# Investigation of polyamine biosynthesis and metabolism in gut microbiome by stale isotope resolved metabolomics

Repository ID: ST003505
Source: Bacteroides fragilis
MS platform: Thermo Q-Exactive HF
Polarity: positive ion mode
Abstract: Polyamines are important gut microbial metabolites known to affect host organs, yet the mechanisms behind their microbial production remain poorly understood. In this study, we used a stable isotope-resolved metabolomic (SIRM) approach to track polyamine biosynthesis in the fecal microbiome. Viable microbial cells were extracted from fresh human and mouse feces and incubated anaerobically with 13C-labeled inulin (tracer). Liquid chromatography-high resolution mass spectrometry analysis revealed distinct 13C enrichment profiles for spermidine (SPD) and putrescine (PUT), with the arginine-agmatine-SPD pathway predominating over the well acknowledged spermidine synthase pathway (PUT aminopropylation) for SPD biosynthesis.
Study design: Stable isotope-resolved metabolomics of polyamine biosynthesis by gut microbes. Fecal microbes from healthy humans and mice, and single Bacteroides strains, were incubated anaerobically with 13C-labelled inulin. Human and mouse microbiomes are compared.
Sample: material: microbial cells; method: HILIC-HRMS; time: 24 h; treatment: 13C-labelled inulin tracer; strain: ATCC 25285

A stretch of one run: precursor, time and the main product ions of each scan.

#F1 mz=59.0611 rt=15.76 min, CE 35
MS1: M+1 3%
strong (>30%): 59.0611

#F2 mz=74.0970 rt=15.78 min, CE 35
strong (>30%): 74.0970
medium (5-30%): 56.0503
weak (<5%): 59.7679 59.7703 59.7722 59.8533 62.1081 62.1193 62.2188 64.5493 67.2759 67.6612

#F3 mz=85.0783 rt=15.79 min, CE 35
strong (>30%): 56.0502
medium (5-30%): 55.0550 57.0535 67.0550
weak (<5%): 82.0656

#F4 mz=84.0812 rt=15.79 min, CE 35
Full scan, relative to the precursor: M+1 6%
strong (>30%): 84.0813
medium (5-30%): 56.0502
weak (<5%): 55.0550 67.0549 82.0657

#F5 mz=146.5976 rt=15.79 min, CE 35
strong (>30%): 84.0813 130.0863

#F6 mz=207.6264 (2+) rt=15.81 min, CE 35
strong (>30%): 84.0450 84.0813 175.1189 207.6267
medium (5-30%): 70.0657 72.8469 112.0873 129.1019 130.0861 149.0600 188.2811 199.1133 240.1453 268.1396 286.1501 286.1875 304.8694 397.2177

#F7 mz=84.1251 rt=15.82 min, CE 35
strong (>30%): 56.0502
medium (5-30%): 55.0550 67.0549

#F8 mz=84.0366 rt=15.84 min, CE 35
strong (>30%): 56.0502
medium (5-30%): 55.0550 67.0549
weak (<5%): 82.0657

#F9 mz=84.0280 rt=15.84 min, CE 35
strong (>30%): 56.0502
medium (5-30%): 55.0550 67.0549

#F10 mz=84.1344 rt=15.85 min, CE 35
strong (>30%): 56.0502
medium (5-30%): 55.0550 67.0549

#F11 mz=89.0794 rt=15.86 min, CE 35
strong (>30%): 72.0451 89.0795
medium (5-30%): 70.0658 72.0815

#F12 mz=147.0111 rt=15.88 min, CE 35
strong (>30%): 84.0813 130.0863

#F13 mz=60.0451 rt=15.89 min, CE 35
strong (>30%): 59.0611
medium (5-30%): 60.0451 60.0564
weak (<5%): 60.0645 60.0815

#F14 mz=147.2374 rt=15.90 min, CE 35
strong (>30%): 84.0813 130.0864
weak (<5%): 85.0846

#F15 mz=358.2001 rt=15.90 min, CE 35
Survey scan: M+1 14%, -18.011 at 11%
strong (>30%): 212.0950

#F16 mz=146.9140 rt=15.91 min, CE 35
strong (>30%): 84.0813 130.0864

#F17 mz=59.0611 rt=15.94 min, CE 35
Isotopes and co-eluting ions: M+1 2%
strong (>30%): 59.0611

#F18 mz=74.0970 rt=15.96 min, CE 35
strong (>30%): 74.0971
medium (5-30%): 56.0502
weak (<5%): 58.9390 59.4342 59.8658 64.6034 66.1212 69.9486 70.0429 70.0941 70.1232

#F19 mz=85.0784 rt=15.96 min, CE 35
strong (>30%): 56.0502
medium (5-30%): 55.0550 57.0536 67.0550
weak (<5%): 69.0579

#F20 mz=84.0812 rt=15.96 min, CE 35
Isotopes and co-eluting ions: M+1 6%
strong (>30%): 84.0813
medium (5-30%): 56.0502
weak (<5%): 55.0550 67.0549

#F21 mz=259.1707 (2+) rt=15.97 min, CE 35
strong (>30%): 84.0814 100.0761 155.0816 199.1078 214.1297 250.1657 389.2396
medium (5-30%): 123.0555 129.0183 129.1023 141.1021 169.0973 183.1126 195.1234 197.1034 205.2870 241.1297 259.1716

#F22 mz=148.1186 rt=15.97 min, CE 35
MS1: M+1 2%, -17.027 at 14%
strong (>30%): 84.0813 130.0863
medium (5-30%): 85.0847 131.0896

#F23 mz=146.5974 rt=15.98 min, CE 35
strong (>30%): 84.0813 130.0864

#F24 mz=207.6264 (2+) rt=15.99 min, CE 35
strong (>30%): 60.1189 64.4887 67.0877 70.0658 84.0449 84.0813 112.0872 115.0867 149.0597 175.1186 207.6267 240.1459 247.8811 286.1515 304.8778 316.5042
medium (5-30%): 111.4348 304.8602

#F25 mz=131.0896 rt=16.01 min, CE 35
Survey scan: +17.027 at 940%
strong (>30%): 84.0813
medium (5-30%): 85.0847 131.0898

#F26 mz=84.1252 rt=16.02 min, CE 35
strong (>30%): 56.0502
medium (5-30%): 55.0550 67.0550

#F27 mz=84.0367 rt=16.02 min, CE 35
strong (>30%): 56.0502
medium (5-30%): 55.0550 67.0549

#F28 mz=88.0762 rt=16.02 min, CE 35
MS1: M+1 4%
strong (>30%): 88.0762
weak (<5%): 65.8845 68.0788 70.0658 72.0450

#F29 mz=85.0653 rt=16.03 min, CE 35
strong (>30%): 56.0503
medium (5-30%): 55.0550 57.0536 67.0550

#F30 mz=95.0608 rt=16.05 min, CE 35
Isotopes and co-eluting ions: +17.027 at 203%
strong (>30%): 95.0609
medium (5-30%): 68.0503
weak (<5%): 51.9172 61.9902 67.0673 70.0575 70.0696 78.9766 80.0376
